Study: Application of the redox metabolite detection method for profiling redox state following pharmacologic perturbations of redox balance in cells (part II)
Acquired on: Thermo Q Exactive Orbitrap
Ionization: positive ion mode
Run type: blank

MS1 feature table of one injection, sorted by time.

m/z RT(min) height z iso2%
176.924 14.03 2.8e4 - -
279.180 14.03 2.8e4 - -
274.906 14.03 2.5e4 - -
532.384 14.06 4.4e4 - -
371.315 14.06 4.3e4 - -
210.197 14.06 4.1e4 - -
300.923 14.06 3.9e4 - -
415.211 14.06 3.5e4 - -
168.123 14.06 3.5e4 - -
200.165 14.06 3.2e4 - -
109.101 14.06 3.1e4 - -
123.080 14.06 3.0e4 - -
115.095 14.06 3.0e4 - -
215.164 14.06 2.8e4 - -
175.981 14.06 2.6e4 - -
102.128 14.10 4.0e4 - -
215.094 14.10 3.7e4 - -
237.169 14.10 3.5e4 - -
136.112 14.10 3.2e4 - -
124.041 14.10 3.0e4 - -
612.182 14.10 2.5e4 - -
320.897 14.10 2.3e4 - -
253.967 14.14 3.4e4 - -
195.138 14.14 3.1e4 - -
72.081 14.14 2.9e4 - -
214.180 14.14 2.9e4 - -
340.915 14.14 2.8e4 - -
170.129 14.14 2.7e4 - -
223.169 14.14 2.6e4 - -
223.064 14.17 3.8e4 - -
218.139 14.17 2.9e4 - -
87.044 14.17 2.9e4 - -
100.024 14.17 2.8e4 - -
375.937 14.17 2.8e4 - -
206.067 14.17 2.2e4 - -
186.149 14.21 4.0e4 - -
170.118 14.21 4.0e4 - -
130.086 14.21 3.5e4 - -
111.117 14.21 3.1e4 - -
163.112 14.21 3.0e4 - -
247.983 14.21 2.9e4 - -
227.164 14.21 2.7e4 - -
227.200 14.25 4.2e4 - -
220.925 14.25 4.0e4 - -
91.054 14.25 3.5e4 - -
186.185 14.25 3.3e4 - -
238.898 14.25 3.1e4 - -
341.270 14.25 2.9e4 - -
320.896 14.25 2.7e4 - -
270.279 14.25 2.7e4 - -
126.103 14.25 2.7e4 - -
283.959 14.25 2.4e4 - -
252.003 14.25 2.2e4 - -
354.910 14.28 4.1e4 - -
122.006 14.28 4.0e4 - -
221.074 14.28 4.0e4 - -
620.435 14.28 3.4e4 - -
121.076 14.28 2.7e4 - -
454.869 14.28 2.6e4 - -
221.138 14.32 4.4e4 - -
137.096 14.32 2.6e4 - -
200.938 14.32 2.5e4 - -
230.175 14.36 4.2e4 - -
120.972 14.36 3.3e4 - -
256.933 14.36 2.9e4 - -
405.299 14.36 2.8e4 - -
107.086 14.36 2.3e4 - -
195.138 14.39 3.1e4 - -
176.924 14.39 2.9e4 - -
157.097 14.39 2.4e4 - -
198.112 14.43 4.4e4 - -
371.315 14.43 4.3e4 - -
102.128 14.43 4.2e4 - -
181.122 14.43 4.1e4 - -
125.036 14.43 4.0e4 - -
121.040 14.43 3.8e4 - -
241.216 14.43 3.8e4 - -
171.101 14.43 3.4e4 - -
365.207 14.43 3.4e4 - -
226.159 14.43 3.4e4 - -
153.993 14.43 2.4e4 - -
157.086 14.43 2.3e4 - -
300.201 14.47 3.4e4 - -
409.183 14.47 3.3e4 - -
209.190 14.47 2.6e4 - -
224.909 14.50 4.1e4 - -
187.097 14.50 3.4e4 - -
115.075 14.50 3.4e4 - -
123.080 14.50 3.3e4 - -
256.165 14.50 3.2e4 - -
220.182 14.50 3.1e4 - -
175.981 14.54 4.0e4 - -
124.041 14.54 3.8e4 - -
416.373 14.54 3.4e4 - -
180.945 14.54 2.8e4 - -
297.948 14.54 2.7e4 - -
229.235 14.57 4.0e4 - -
74.060 14.57 3.7e4 - -
346.031 14.57 2.9e4 - -
215.094 14.57 2.9e4 - -
156.138 14.61 4.5e4 - -
351.937 14.61 4.2e4 - -
128.071 14.61 3.6e4 - -
267.172 14.61 3.2e4 - -
278.269 14.61 3.2e4 - -
311.944 14.61 2.7e4 - -
121.101 14.61 2.7e4 - -
112.967 14.61 2.7e4 - -
179.128 14.61 2.3e4 - -
291.640 14.65 4.5e4 - -
100.039 14.65 4.4e4 - -
106.086 14.65 4.2e4 - -
186.149 14.65 4.0e4 - -
258.922 14.65 4.0e4 - -
212.164 14.65 3.8e4 - -
262.144 14.65 3.4e4 - -
188.129 14.65 3.2e4 - -
136.112 14.65 2.8e4 - -
112.087 14.65 2.7e4 - -
109.101 14.65 2.6e4 - -
456.858 14.68 3.4e4 - -
158.081 14.68 3.3e4 - -
612.181 14.68 3.3e4 - -
576.410 14.68 3.2e4 - -
224.909 14.68 3.1e4 - -
179.064 14.68 3.1e4 - -
211.096 14.68 3.1e4 - -
436.342 14.68 3.0e4 - -
206.089 14.68 3.0e4 - -
405.299 14.68 2.7e4 - -
174.112 14.68 2.7e4 - -
239.932 14.72 4.0e4 - -
144.043 14.72 3.9e4 - -
199.996 14.72 3.6e4 - -
194.154 14.72 3.5e4 - -
183.138 14.72 3.2e4 - -
221.074 14.72 2.9e4 - -
278.940 14.72 2.2e4 - -
313.934 14.76 4.1e4 - -
169.086 14.76 3.6e4 - -
201.160 14.76 3.2e4 - -
111.117 14.76 2.9e4 - -
285.181 14.79 2.7e4 - -
177.149 14.83 4.0e4 - -
162.099 14.83 3.0e4 - -
96.957 14.83 2.9e4 - -
115.095 14.83 2.3e4 - -
102.091 14.87 4.1e4 - -
251.070 14.87 3.7e4 - -
365.206 14.87 3.5e4 - -
194.154 14.87 3.3e4 - -
255.232 14.87 3.1e4 - -
116.107 14.87 2.9e4 - -
388.254 14.87 2.8e4 - -
136.931 14.87 2.8e4 - -
400.863 14.87 2.4e4 - -
130.086 14.90 3.3e4 - -
140.126 14.90 3.0e4 - -
100.076 14.90 3.0e4 - -
206.943 14.90 2.9e4 - -
418.860 14.90 2.9e4 - -
157.979 14.90 2.8e4 - -
270.279 14.90 2.3e4 - -
344.227 14.94 4.0e4 - -
218.139 14.94 3.8e4 - -
121.040 14.94 3.5e4 - -
226.159 14.94 3.3e4 - -
415.211 14.94 3.3e4 - -
251.046 14.94 3.2e4 - -
123.080 14.94 3.2e4 - -
188.092 14.94 3.0e4 - -
107.070 14.94 2.9e4 - -
306.300 14.94 2.7e4 - -
126.091 14.94 2.6e4 - -
340.883 14.98 4.0e4 - -
235.154 14.98 3.8e4 - -
313.934 14.98 3.8e4 - -
103.956 14.98 3.7e4 - -
160.097 14.98 3.6e4 - -
179.064 14.98 3.3e4 - -
201.160 14.98 2.8e4 - -
267.172 14.98 2.7e4 - -
139.075 15.01 4.1e4 - -
180.102 15.01 3.8e4 - -
200.201 15.01 3.6e4 - -
378.881 15.01 3.5e4 - -
612.181 15.01 3.1e4 - -
188.129 15.01 2.9e4 - -
664.460 15.01 2.8e4 - -
215.164 15.01 2.4e4 - -
185.154 15.05 4.2e4 - -
300.201 15.05 3.4e4 - -
416.373 15.05 3.4e4 - -
106.086 15.05 3.4e4 - -
195.983 15.05 3.3e4 - -
136.112 15.05 3.1e4 - -
260.943 15.05 3.0e4 - -
159.065 15.05 2.4e4 - -
202.144 15.05 2.4e4 - -
138.091 15.05 2.3e4 - -
294.227 15.09 3.8e4 - -
102.091 15.09 3.8e4 - -
200.165 15.09 3.8e4 - -
310.310 15.09 3.7e4 - -
405.300 15.09 3.4e4 - -
190.050 15.09 3.3e4 - -
221.138 15.12 4.1e4 - -
686.200 15.12 3.8e4 - -
331.944 15.12 3.4e4 - -
245.020 15.12 3.2e4 - -
279.180 15.12 3.0e4 - -
215.094 15.12 3.0e4 - -
496.839 15.12 2.6e4 - -
442.864 15.12 2.6e4 - -
87.044 15.12 2.5e4 - -
138.976 15.16 3.9e4 - -
304.945 15.16 3.3e4 - -
225.148 15.16 3.2e4 - -
159.149 15.16 3.2e4 - -
409.183 15.16 3.1e4 - -
262.143 15.16 2.9e4 - -
240.924 15.16 2.9e4 - -
203.223 15.16 2.9e4 - -
341.270 15.16 2.7e4 - -
121.101 15.16 2.6e4 - -
180.159 15.16 2.5e4 - -
620.435 15.16 2.3e4 - -
241.216 15.16 2.3e4 - -
210.196 15.20 4.5e4 - -
353.926 15.20 4.3e4 - -
123.080 15.20 4.0e4 - -
116.107 15.20 3.6e4 - -
183.138 15.20 3.2e4 - -
399.250 15.20 3.1e4 - -
223.169 15.20 2.8e4 - -
231.159 15.20 2.5e4 - -
142.123 15.23 4.1e4 - -
122.006 15.23 2.8e4 - -
344.227 15.27 3.4e4 - -
130.086 15.27 3.3e4 - -
215.164 15.27 2.8e4 - -
351.937 15.27 2.6e4 - -
131.086 15.27 2.4e4 - -
612.181 15.30 3.3e4 - -
550.217 15.30 3.1e4 - -
179.064 15.30 3.0e4 - -
238.144 15.30 2.9e4 - -
128.071 15.30 2.8e4 - -
355.944 15.34 4.3e4 - -
384.403 15.34 3.6e4 - -
186.912 15.34 3.3e4 - -
126.091 15.34 2.8e4 - -
256.165 15.34 2.7e4 - -
100.024 15.34 2.5e4 - -
195.138 15.38 4.3e4 - -
357.283 15.38 4.0e4 - -
300.201 15.38 3.6e4 - -
178.131 15.38 3.5e4 - -
200.201 15.38 3.3e4 - -
232.169 15.38 3.3e4 - -
223.096 15.38 2.7e4 - -
112.967 15.38 2.7e4 - -
138.091 15.38 2.6e4 - -
400.862 15.38 2.6e4 - -
200.128 15.38 2.3e4 - -
195.983 15.41 3.2e4 - -
240.943 15.41 2.3e4 - -
157.979 15.45 3.3e4 - -
157.086 15.45 3.1e4 - -
221.074 15.45 2.8e4 - -
186.944 15.45 2.5e4 - -
308.279 15.45 2.4e4 - -
247.983 15.49 3.7e4 - -
198.906 15.49 3.5e4 - -
237.169 15.49 3.1e4 - -
215.094 15.49 2.9e4 - -
220.182 15.49 2.3e4 - -
173.081 15.49 2.2e4 - -
186.185 15.52 3.5e4 - -
256.933 15.52 3.0e4 - -
183.138 15.52 2.7e4 - -
234.134 15.52 2.6e4 - -
91.054 15.56 4.0e4 - -
278.269 15.56 3.9e4 - -
223.064 15.56 3.7e4 - -
177.958 15.56 3.6e4 - -
146.165 15.56 3.2e4 - -
182.165 15.56 2.9e4 - -
223.096 15.56 2.6e4 - -
103.956 15.56 2.4e4 - -
261.121 15.56 2.3e4 - -
371.101 15.56 2.2e4 - -
86.060 15.60 3.8e4 - -
198.112 15.60 3.3e4 - -
206.089 15.60 3.2e4 - -
255.232 15.60 3.2e4 - -
74.060 15.60 2.9e4 - -
136.112 15.60 2.6e4 - -
388.254 15.60 2.6e4 - -
159.065 15.60 2.5e4 - -
223.180 15.60 2.4e4 - -
155.070 15.60 2.4e4 - -
294.227 15.63 3.7e4 - -
226.159 15.63 3.4e4 - -
135.080 15.63 3.3e4 - -
102.128 15.63 3.2e4 - -
157.086 15.63 3.0e4 - -
159.149 15.63 2.9e4 - -
112.087 15.63 2.5e4 - -
267.172 15.67 3.5e4 - -
157.979 15.67 3.4e4 - -
162.099 15.67 3.0e4 - -
283.959 15.67 2.5e4 - -
171.100 15.71 3.6e4 - -
351.937 15.71 2.9e4 - -
142.006 15.71 2.2e4 - -
339.929 15.74 4.0e4 - -
254.994 15.74 3.8e4 - -
224.909 15.74 3.2e4 - -
188.129 15.74 3.1e4 - -
130.086 15.74 3.0e4 - -
182.165 15.74 3.0e4 - -
175.981 15.74 3.0e4 - -
227.175 15.78 3.8e4 - -
201.973 15.78 3.7e4 - -
251.046 15.78 3.7e4 - -
218.139 15.78 3.4e4 - -
300.910 15.78 3.3e4 - -
304.175 15.78 3.2e4 - -
223.096 15.78 3.1e4 - -
320.897 15.78 3.1e4 - -
396.929 15.78 3.0e4 - -
111.117 15.78 2.8e4 - -
277.179 15.78 2.8e4 - -
115.075 15.78 2.7e4 - -
337.933 15.82 4.2e4 - -
371.315 15.82 3.8e4 - -
405.299 15.82 3.0e4 - -
227.164 15.82 2.8e4 - -
198.906 15.82 2.3e4 - -
375.066 15.82 2.0e4 - -
187.133 15.85 2.3e4 - -
340.915 15.89 3.9e4 - -
102.128 15.89 3.3e4 - -
185.154 15.89 3.2e4 - -
270.279 15.89 3.0e4 - -
464.144 15.89 2.1e4 - -
171.101 15.93 4.4e4 - -
142.123 15.93 4.4e4 - -
100.039 15.93 3.3e4 - -
262.143 15.93 3.1e4 - -
223.180 15.93 2.8e4 - -
217.107 15.96 3.8e4 - -
384.403 15.96 3.7e4 - -
123.080 15.96 3.4e4 - -
186.185 15.96 3.3e4 - -
72.081 15.96 3.2e4 - -
313.934 15.96 3.2e4 - -
211.096 15.96 2.8e4 - -
261.121 16.00 3.5e4 - -
612.182 16.00 3.5e4 - -
365.207 16.00 3.0e4 - -
142.006 16.00 2.1e4 - -
339.929 16.03 3.9e4 - -
109.101 16.03 3.6e4 - -
198.113 16.03 3.6e4 - -
158.081 16.03 3.2e4 - -
106.086 16.03 3.2e4 - -
351.937 16.03 2.7e4 - -
115.075 16.03 2.5e4 - -
142.086 16.07 4.1e4 - -
357.283 16.07 3.7e4 - -
238.143 16.07 3.4e4 - -
371.315 16.07 3.2e4 - -
832.240 16.07 3.2e4 - -
245.020 16.07 3.1e4 - -
278.269 16.07 2.8e4 - -
576.410 16.07 2.6e4 - -
158.118 16.07 2.5e4 - -
291.639 16.11 4.0e4 - -
399.250 16.11 3.5e4 - -
135.080 16.11 3.5e4 - -
221.074 16.11 3.2e4 - -
140.126 16.11 3.1e4 - -
405.299 16.11 2.9e4 - -
209.190 16.11 2.7e4 - -
121.040 16.11 2.7e4 - -
283.959 16.11 2.6e4 - -
252.003 16.11 2.5e4 - -
256.165 16.11 2.1e4 - -
199.133 16.14 2.9e4 - -
121.101 16.14 2.8e4 - -
128.071 16.14 2.7e4 - -
255.947 16.14 2.6e4 - -
262.143 16.18 3.2e4 - -
340.915 16.18 2.5e4 - -
206.067 16.18 2.4e4 - -
235.154 16.22 3.9e4 - -
216.953 16.22 3.2e4 - -
226.159 16.22 3.1e4 - -
